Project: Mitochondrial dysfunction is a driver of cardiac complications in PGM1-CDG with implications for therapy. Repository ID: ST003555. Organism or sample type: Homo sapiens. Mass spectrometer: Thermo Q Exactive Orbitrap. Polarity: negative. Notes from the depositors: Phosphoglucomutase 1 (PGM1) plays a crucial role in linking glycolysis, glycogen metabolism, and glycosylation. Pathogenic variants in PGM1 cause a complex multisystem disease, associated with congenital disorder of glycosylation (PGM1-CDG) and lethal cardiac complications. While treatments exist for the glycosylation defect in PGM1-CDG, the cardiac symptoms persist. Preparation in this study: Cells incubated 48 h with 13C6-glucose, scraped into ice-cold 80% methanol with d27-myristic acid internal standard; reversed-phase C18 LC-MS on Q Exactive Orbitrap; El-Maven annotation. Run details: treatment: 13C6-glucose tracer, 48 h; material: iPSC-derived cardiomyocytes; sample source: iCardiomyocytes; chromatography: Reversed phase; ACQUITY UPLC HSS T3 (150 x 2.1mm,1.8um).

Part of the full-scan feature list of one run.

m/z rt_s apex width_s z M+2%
133.014 1250 4.2e6 72 - -
191.020 1250 3.4e6 24 1 4
159.099 1250 1.2e6 5 1 -
147.030 1251 1.5e6 3 - -
287.197 1252 4.6e5 53 - -
369.177 1253 5.2e5 29 - -
499.412 1254 5.9e5 20 - -
141.017 1254 1.4e7 3 - -
161.107 1254 1.1e6 19 - -
244.939 1254 5.4e5 24 - -
241.106 1255 1.6e6 24 1 -
130.944 1257 1.1e7 5 - -
319.212 1257 2.2e6 13 1 -
147.030 1257 1.4e6 3 - -
175.061 1257 7.0e5 99 - -
197.118 1257 4.5e5 37 - -
147.030 1258 1.1e6 5 - -
141.017 1260 1.4e7 6 - -
242.140 1260 2.0e6 21 1 -
200.859 1260 5.8e5 23 - -
142.124 1260 7.9e6 17 1 -
186.114 1261 4.7e6 24 1 -
159.106 1263 6.6e5 6 - -
464.106 1264 1.2e6 66 - -
130.944 1267 9.8e6 10 - -
116.929 1267 7.7e6 7 - -
184.098 1271 4.5e6 18 - -
256.119 1271 5.8e5 72 1 -
141.092 1272 6.0e6 27 - -
99.009 1272 4.4e5 3 - -
147.030 1281 4.7e5 7 - -
287.242 1284 5.2e5 30 - -
157.087 1284 9.9e6 5 - -
128.108 1286 8.2e5 17 - -
143.072 1289 2.5e6 20 1 -
212.166 1289 1.4e6 29 - -
239.090 1289 6.1e5 19 - -
147.030 1289 5.0e5 5 - -
157.087 1289 1.6e7 10 1 -
113.097 1289 4.1e6 20 - -
326.197 1291 7.5e5 24 - -
201.113 1295 7.0e5 17 - -
147.030 1295 5.2e5 5 - -
244.155 1295 1.5e7 17 1 1
214.109 1295 1.1e6 39 - -
116.929 1298 9.3e6 27 - -
147.030 1298 5.7e5 5 - -
116.929 1300 8.9e6 3 - -
147.030 1302 5.7e5 2 - -
130.088 1303 5.6e5 55 - -
210.150 1303 1.4e7 21 1 -
147.030 1306 6.3e5 5 - -
116.929 1307 1.1e7 7 - -
141.092 1307 5.6e6 10 - -
173.082 1307 4.7e6 16 1 -
216.124 1307 1.8e6 15 1 -
271.155 1307 9.9e5 21 1 -
130.944 1307 1.5e7 44 - -
158.119 1307 6.3e6 46 - -
286.166 1307 1.8e6 26 1 -
219.143 1307 8.1e5 177 - -
252.124 1307 5.3e5 28 - -
204.124 1307 4.6e5 169 - -
184.098 1308 9.1e6 13 1 -
119.035 1308 4.7e6 33 - -
171.103 1311 5.1e6 21 1 -
99.009 1311 4.9e5 42 - -
116.929 1312 1.0e7 4 - -
226.145 1312 5.6e6 18 - -
168.103 1315 6.6e5 37 - -
218.140 1316 7.1e6 19 - -
371.255 1316 4.5e5 14 - -
156.103 1316 1.6e7 7 - -
213.133 1316 6.5e6 15 1 -
294.132 1316 9.6e5 13 1 -
240.070 1316 8.2e5 13 - -
116.929 1317 1.0e7 5 - -
128.108 1317 3.1e6 17 1 -
200.129 1317 2.5e6 35 1 -
422.204 1317 4.9e5 15 - -
184.098 1318 5.0e6 6 - -
192.140 1318 8.4e5 22 - -
198.114 1319 2.2e6 36 - -
268.192 1321 4.7e5 17 - -
441.297 1321 1.8e6 13 1 -
317.208 1321 1.0e6 21 1 -
264.137 1321 8.9e5 20 - -
316.176 1322 6.9e5 29 - -
116.929 1322 1.2e7 13 - -
218.140 1322 7.2e6 13 - -
158.119 1322 7.0e6 13 - -
132.924 1322 4.0e6 14 - -
116.921 1322 3.8e6 14 - -
129.056 1322 3.1e6 68 - -
274.166 1322 2.6e6 24 1 -
147.030 1322 7.9e5 17 - -
388.270 1322 7.0e5 25 1 -
573.117 1324 4.4e6 13 1 12
595.098 1325 5.9e5 13 - -
209.118 1325 6.2e5 22 - -
130.944 1326 1.5e7 3 - -
282.207 1326 8.3e5 30 - -
342.228 1327 2.1e6 18 1 -
224.166 1327 4.8e5 17 - -
119.035 1329 4.4e6 14 - -
272.187 1329 8.7e6 5 - -
141.092 1329 6.1e6 13 - -
223.145 1329 1.3e6 24 - -
147.030 1329 8.1e5 138 - -
300.254 1331 1.7e7 11 - -
269.088 1331 5.8e6 14 - -
352.158 1331 9.0e5 87 1 -
240.124 1333 3.3e6 14 - -
116.929 1335 1.0e7 5 - -
154.124 1335 6.8e5 19 - -
100.077 1335 6.5e5 32 - -
99.009 1335 5.7e5 56 - -
316.212 1335 5.3e5 34 - -
115.040 1335 4.4e6 125 - -
174.114 1335 2.9e6 16 1 -
325.249 1335 1.5e6 20 - -
256.155 1335 1.2e6 31 1 -
272.187 1336 1.4e7 16 1 -
141.092 1336 6.2e6 12 - -
116.929 1336 1.0e7 6 - -
286.239 1336 4.9e6 23 - -
212.166 1336 3.2e6 20 1 -
258.171 1336 9.5e5 23 1 -
232.155 1336 7.7e5 23 - -
199.098 1336 6.6e5 25 - -
268.119 1337 2.4e6 17 1 -
185.082 1337 2.3e6 14 1 -
196.062 1337 7.6e5 14 - -
287.242 1339 8.3e5 25 - -
314.233 1339 6.4e5 14 - -
159.122 1339 6.0e5 114 - -
513.428 1340 7.0e5 15 - -
529.423 1340 5.4e5 30 - -
357.312 1340 4.6e5 43 1 -
207.150 1340 4.6e5 20 - -
154.088 1341 3.6e6 16 1 -
226.109 1341 5.7e5 61 - -
227.177 1342 1.9e6 29 - -
142.088 1342 2.4e6 25 1 -
382.257 1343 4.8e5 19 - -
353.280 1343 6.9e5 16 1 -
240.124 1344 3.0e6 17 - -
212.979 1344 7.1e5 13 - -
307.112 1345 1.7e6 12 - -
168.990 1345 1.3e6 12 - -
231.171 1346 9.5e5 21 - -
510.330 1346 5.5e5 20 1 -
201.125 1347 1.4e6 17 - -
125.061 1347 2.6e6 42 - -
302.261 1348 5.8e5 5 - -
274.130 1351 6.3e5 28 - -
130.944 1352 1.5e7 3 - -
116.929 1352 1.1e7 20 - -
254.086 1354 8.7e5 17 - -
130.944 1355 1.6e7 5 - -
182.082 1355 4.5e5 25 - -
314.270 1357 1.1e6 13 - -
237.161 1357 1.0e6 16 - -
213.125 1357 1.1e6 14 - -
256.119 1359 9.6e5 15 1 -
274.202 1361 2.2e6 32 1 -
240.124 1361 1.6e6 5 - -
269.187 1362 5.0e5 27 - -
209.166 1363 1.4e7 20 1 1
240.124 1365 1.6e6 3 - -
242.176 1366 5.8e5 25 - -
228.160 1367 1.0e7 22 1 -
270.244 1367 7.2e6 21 1 -
260.150 1367 7.1e6 14 1 -
185.130 1367 1.8e6 17 1 -
131.035 1367 1.7e6 14 - -
224.166 1368 7.3e5 21 1 -
209.130 1368 5.5e5 19 - -
284.187 1369 3.4e6 14 1 -
284.223 1370 7.4e6 17 1 -
141.092 1370 1.2e7 12 - -
183.103 1371 2.5e6 13 1 -
214.145 1375 1.2e7 13 1 -
242.140 1375 7.7e6 15 1 -
210.077 1375 2.1e6 13 - -
302.161 1375 1.5e6 16 - -
113.061 1375 1.3e6 14 - -
164.108 1376 8.4e5 14 - -
356.207 1376 1.4e6 14 1 -
153.056 1376 1.1e6 17 - -
330.155 1376 5.8e5 14 - -
278.116 1377 9.2e5 17 1 30
130.944 1379 1.5e7 6 - -
142.096 1379 1.6e6 22 - -
258.135 1379 2.7e6 18 1 -
230.176 1379 6.5e5 24 - -
73.030 1380 3.0e6 4 - -
351.101 1380 1.5e6 10 1 -
285.255 1380 5.8e5 29 - -
373.084 1380 5.0e5 7 - -
